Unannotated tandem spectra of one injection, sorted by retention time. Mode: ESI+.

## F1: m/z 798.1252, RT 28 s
160.076:100 161.080:12 177.104:23 178.108:4 622.030:23 623.028:5

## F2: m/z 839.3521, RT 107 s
207.113:10 235.104:13 243.109:10 258.106:13 315.128:21 349.146:12 355.126:10 366.181:20 372.154:18 442.165:9 477.209:24 491.219:15 588.238:14 605.252:19 606.254:28 750.304:14 821.350:11 839.350:100

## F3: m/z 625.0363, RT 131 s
475.993:3 477.990:4 540.006:11 558.017:4 622.029:100 623.032:17

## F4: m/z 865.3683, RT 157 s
198.125:5 207.113:7 226.119:26 235.107:6 283.141:9 362.165:6 370.172:8 407.156:13 442.196:15 459.220:100 460.224:25 504.210:5 631.270:7 632.269:19 633.271:6 689.289:9 776.323:10 865.369:73

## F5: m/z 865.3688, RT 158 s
207.112:17 226.120:24 227.103:18 235.109:12 284.124:18 355.161:25 407.153:26 442.196:20 459.220:75 460.208:100 461.209:31 632.269:18 633.254:23 690.276:17 761.310:41 762.303:11 848.345:11 865.362:41

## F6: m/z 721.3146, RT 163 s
70.067:5 120.082:5 198.123:8 200.102:8 201.088:9 207.114:22 208.117:4 218.114:16 226.119:44 235.110:11 292.125:4 298.140:27 315.166:100 316.170:17 361.154:4 407.154:9 632.268:9 721.317:18

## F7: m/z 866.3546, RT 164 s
199.108:5 207.112:13 227.102:22 235.107:9 284.125:14 371.154:12 399.150:7 407.159:15 442.191:13 460.204:100 461.207:22 632.252:9 633.249:15 634.254:6 690.278:9 777.305:10 848.344:7 866.354:72

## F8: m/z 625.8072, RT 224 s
475.993:3 477.991:5 478.993:3 540.006:10 541.008:10 558.019:4 559.021:4 622.029:60 623.032:100 624.034:18

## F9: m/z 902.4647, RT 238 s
155.080:22 203.139:9 226.120:24 227.119:6 286.139:13 300.154:6 357.213:100 358.219:17 371.196:9 442.238:8 442.265:9 470.265:6 651.308:5 668.335:6 724.859:7 836.921:6 837.416:6 902.472:6

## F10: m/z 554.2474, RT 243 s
518.224:6 536.236:24 537.238:11 538.230:4 554.245:100

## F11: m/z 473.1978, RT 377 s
337.272:8 351.126:9 369.144:14 387.155:19 388.152:5 405.162:100 406.166:23 407.164:5 423.173:71 424.144:3 424.176:11 425.181:5 428.179:7 429.178:3 446.188:4

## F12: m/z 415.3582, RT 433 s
151.076:100 152.076:13 165.088:5 177.091:9 178.094:3 191.108:33 192.110:7 205.121:8 339.222:7 357.231:5

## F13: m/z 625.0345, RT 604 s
477.989:4 540.006:10 558.016:4 622.029:100 623.032:17

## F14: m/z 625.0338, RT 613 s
477.989:4 540.006:11 558.017:4 622.029:100 623.032:18

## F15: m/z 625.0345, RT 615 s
477.989:5 540.006:11 558.016:4 622.029:100 623.032:18

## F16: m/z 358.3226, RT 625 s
115.966:4 161.095:5 163.109:4 203.143:15 205.158:4 217.160:7 219.175:100 220.176:11 273.222:12 301.253:3 343.297:12

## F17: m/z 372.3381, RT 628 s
177.126:4 217.158:19 233.190:100 234.195:12

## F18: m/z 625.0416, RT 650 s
477.990:4 540.006:11 558.016:4 622.029:100 623.031:17

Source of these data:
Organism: Mus musculus
Mass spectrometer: impact
Method: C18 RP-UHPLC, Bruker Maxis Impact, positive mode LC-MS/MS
